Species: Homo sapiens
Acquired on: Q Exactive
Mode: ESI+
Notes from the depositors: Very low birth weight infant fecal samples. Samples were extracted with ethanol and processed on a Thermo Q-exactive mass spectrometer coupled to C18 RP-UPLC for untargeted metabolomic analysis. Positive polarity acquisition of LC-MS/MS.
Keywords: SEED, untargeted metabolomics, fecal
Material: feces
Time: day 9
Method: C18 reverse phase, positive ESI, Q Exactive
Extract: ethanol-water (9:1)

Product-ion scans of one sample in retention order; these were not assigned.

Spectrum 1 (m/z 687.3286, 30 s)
Product m/z: 254.1612,295.1649,195.1131,150.0915,156.1023,296.1678,255.1638,196.0965,325.1758,293.1507,295.1331,294.1522
RA: 100.0,90.9,25.8,18.4,16.9,14.9,13.4,6.6,6.3,5.3,4.7,4.1

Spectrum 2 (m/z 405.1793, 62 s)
Product m/z: 245.0696,217.0751,199.0639,227.0594,246.0728,263.0806,359.1742,86.0965,341.1645
RA: 100.0,47.2,36.5,16.5,11.6,9.6,4.8,4.7,4.6

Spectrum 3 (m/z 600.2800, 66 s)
Product m/z: 208.1331,256.1538,274.1646,130.1225,436.2181,209.1368,140.0689,277.1184,186.0916,97.0282,75.0442,479.2362,96.0443,252.3164,76.0034
RA: 100.0,50.9,33.1,20.4,17.8,8.7,8.0,7.3,7.1,6.7,6.6,4.6,4.5,4.5,4.4

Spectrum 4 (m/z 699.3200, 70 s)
Product m/z: 307.1641,164.1069,308.1684,116.0708,203.7902,498.2375,337.1785,517.2332
RA: 100.0,28.9,10.1,8.9,8.1,8.1,7.4,7.2

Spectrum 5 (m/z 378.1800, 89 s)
Product m/z: 181.0860,199.0965,217.1337,121.0648,182.0895,289.1537,200.1004,97.0761,70.0655,85.0286,84.0809
RA: 100.0,62.9,27.9,16.5,13.2,10.3,7.7,5.3,4.8,4.4,4.3

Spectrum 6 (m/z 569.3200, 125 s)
Product m/z: 249.1121,569.3145,205.0473
RA: 100.0,45.6,4.4

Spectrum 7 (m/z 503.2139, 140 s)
Product m/z: 229.0972,184.0758,230.1006,183.0916,130.0651,185.0794,89.0598,188.0707,283.1439
RA: 100.0,40.8,12.6,12.0,7.1,5.0,4.8,4.4,4.4

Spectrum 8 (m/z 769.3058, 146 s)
Product m/z: 469.1969,255.1126,301.1178,470.2000,299.1382,300.1457,287.1385,120.0808,227.1179,183.0654,283.1115,256.1159,180.1021
RA: 100.0,40.6,28.4,26.2,13.1,13.1,12.7,11.6,10.4,8.6,6.1,5.1,4.4

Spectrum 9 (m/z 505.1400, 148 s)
Product m/z: 295.0484,267.0538,197.0122,285.0642,296.0517,179.0016,313.0587,215.0228,268.0572,163.0280,249.0429,311.0797
RA: 100.0,74.1,43.0,15.3,13.1,12.2,10.8,10.5,8.4,5.6,4.6,4.3

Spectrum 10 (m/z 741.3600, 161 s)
Product m/z: 148.0039,538.2775,520.2689,502.2595,126.0546,539.2845,138.0549,503.2599,84.0446
RA: 100.0,11.3,10.3,10.0,9.2,4.6,4.4,4.4,4.2

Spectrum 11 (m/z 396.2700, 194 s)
Product m/z: 131.0856,81.0701,145.1012,93.0699,169.1012,119.0855,107.0855,95.0855,109.1012,117.0699,91.0543,157.1013,133.1012,159.1169,105.0699,67.0546,143.0855,171.1169,79.0544,147.1167,121.1011,125.0961
RA: 100.0,92.2,89.6,88.9,81.7,81.1,78.4,77.1,76.8,74.9,71.9,68.2,67.5,66.2,65.7,61.2,60.1,55.3,52.0,50.1,49.8,48.3

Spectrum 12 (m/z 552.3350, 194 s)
Product m/z: 516.3136,534.3240,95.0856,81.0699,107.0856,395.2941,109.1011,86.0966,121.1012,149.1325,147.1168,161.1329,552.3283,93.0699,159.1172,201.1636,133.1013,145.1012,119.0855,135.1168,175.1482,125.0962
RA: 100.0,96.7,90.8,80.6,79.7,76.1,73.3,71.9,71.9,70.8,68.6,65.6,64.3,61.8,59.0,54.3,53.2,52.4,50.0,48.4,47.5,45.8

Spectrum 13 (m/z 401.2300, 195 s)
Product m/z: 401.2301,99.0440,109.1012,86.0965,107.0855,125.0961,95.0856,81.0701,149.0598,93.0699,121.1013,163.0753,105.0698,147.1167,123.0804,83.0858,67.0547,119.0854,69.0702,133.1014,165.0911,145.1012
RA: 100.0,10.0,9.4,8.8,8.8,8.0,7.8,7.7,6.3,5.9,5.9,5.8,5.1,4.9,4.6,4.5,4.3,4.3,4.2,4.2,4.2,4.2

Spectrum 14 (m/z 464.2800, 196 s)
Product m/z: 149.0597,149.0235,89.0598,193.0859,105.0335,150.0631
RA: 100.0,47.1,21.1,19.1,13.7,9.4

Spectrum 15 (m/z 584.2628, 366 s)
Product m/z: 299.1383,286.1307,300.1417,227.1181
RA: 100.0,27.5,11.7,6.0

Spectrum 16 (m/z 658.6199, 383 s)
Product m/z: 658.6106,349.2362,95.0855,183.2118,89.0595,59.0495,73.0287,57.0706,82.0566,55.0547
RA: 100.0,8.7,5.5,4.9,4.3,4.1,4.0,3.5,3.3,3.3

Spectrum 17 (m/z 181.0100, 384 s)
Product m/z: 116.9719,139.9879,140.9959,98.9612,164.0820,125.9722,140.0818,141.0659
RA: 100.0,93.1,18.5,9.7,6.6,4.6,4.4,4.1

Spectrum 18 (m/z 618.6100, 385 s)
Product m/z: 264.2683,265.2721,282.2791,252.2685,250.2529,82.0654
RA: 100.0,19.3,12.3,10.3,7.8,5.0

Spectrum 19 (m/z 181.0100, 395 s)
Product m/z: 116.9719,139.9879,140.9959,140.0818,98.9613,164.0819,138.1025,139.0977,125.9721,141.0658,117.9809,59.0609,140.0686
RA: 100.0,94.0,18.1,9.5,9.2,7.6,7.4,7.1,5.4,5.3,4.4,4.1,4.0

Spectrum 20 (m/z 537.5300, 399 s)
Product m/z: 282.2782,281.2952,299.3051,283.2823,264.2683,262.2529,299.0611
RA: 100.0,40.6,26.9,20.2,13.8,7.1,5.5

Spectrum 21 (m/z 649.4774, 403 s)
Product m/z: 225.1098,264.2682,649.4799,59.0497,226.1127,265.2730,64.9780,203.1266,97.1012,107.0845
RA: 100.0,33.9,26.2,25.0,5.8,5.1,5.0,4.7,4.5,4.4

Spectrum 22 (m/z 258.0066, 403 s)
Product m/z: 87.9771,104.0083,190.0197,147.0140,105.0035,90.9768,80.9479
RA: 100.0,71.2,22.0,16.9,11.6,9.3,8.9

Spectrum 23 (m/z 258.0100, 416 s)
Product m/z: 87.9771,104.0083,190.0200,80.9480,147.0141,105.0036,90.9767,148.0095
RA: 100.0,75.7,24.6,18.9,17.8,11.0,11.0,6.8

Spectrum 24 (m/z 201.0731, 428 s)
Product m/z: 90.9767,201.0732,128.1436,184.0452,160.0869,161.0694
RA: 100.0,54.6,8.2,7.2,5.3,5.0

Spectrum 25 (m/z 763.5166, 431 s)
Product m/z: 101.0710,59.0609,60.0449
RA: 100.0,37.4,10.7

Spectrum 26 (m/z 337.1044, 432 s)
Product m/z: 337.1043,90.9766,158.9643,226.9517,64.9778,296.1490,213.1144,172.0862,188.8530
RA: 100.0,14.0,8.5,3.5,1.2,1.1,1.0,1.0,0.6

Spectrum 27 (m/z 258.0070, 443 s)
Product m/z: 87.9771,104.0083,190.0199,147.0141,80.9481,105.0038,90.9769,148.0096
RA: 100.0,70.6,19.9,19.7,9.9,8.6,7.3,5.5

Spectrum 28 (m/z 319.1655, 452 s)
Product m/z: 319.1661,184.8887,82.9450,182.8941,90.9766,252.8779,296.2572,215.8320,64.9776,195.0255,96.8644,96.9592,96.8995,64.9742
RA: 100.0,13.8,9.5,3.0,2.9,2.2,2.0,1.9,1.7,1.5,1.4,1.4,1.4,1.3

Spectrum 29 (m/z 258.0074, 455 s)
Product m/z: 87.9771,104.0083,190.0199,147.0142,105.0036,90.9768,80.9481,148.0094
RA: 100.0,74.1,22.2,15.7,10.0,8.4,6.4,4.5

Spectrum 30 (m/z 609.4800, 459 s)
Product m/z: 329.2453,64.9778,282.2784,200.9520,170.0302,135.0027,310.3103,330.2463,158.9640,157.9794,470.4034,341.6939,109.8581,85.0689,173.0076,94.0126
RA: 100.0,15.1,12.9,11.4,10.9,10.8,10.0,9.9,9.5,7.3,7.2,7.1,6.9,6.3,5.7,5.5

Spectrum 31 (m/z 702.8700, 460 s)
Product m/z: 226.9516,158.9642,184.0733,90.9767,362.9264,86.0966,294.9370,227.9553
RA: 100.0,60.3,56.4,50.9,14.5,5.0,4.7,4.4

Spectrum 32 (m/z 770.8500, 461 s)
Product m/z: 226.9516,158.9642,90.9767,362.9262,430.9133
RA: 100.0,56.6,48.5,12.4,4.8

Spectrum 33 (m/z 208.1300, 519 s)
Product m/z: 84.9599,149.0600,143.9969,208.1336,184.9693,125.9860,102.9704,105.0338,87.0442,203.9387,150.0651,149.0961,55.0184,58.0656,120.9809,73.0286,99.0441,103.0390,185.9287
RA: 100.0,50.3,47.9,45.1,29.5,18.2,14.5,10.5,10.2,9.3,9.1,5.1,4.8,4.5,4.4,4.4,4.2,4.0,4.0
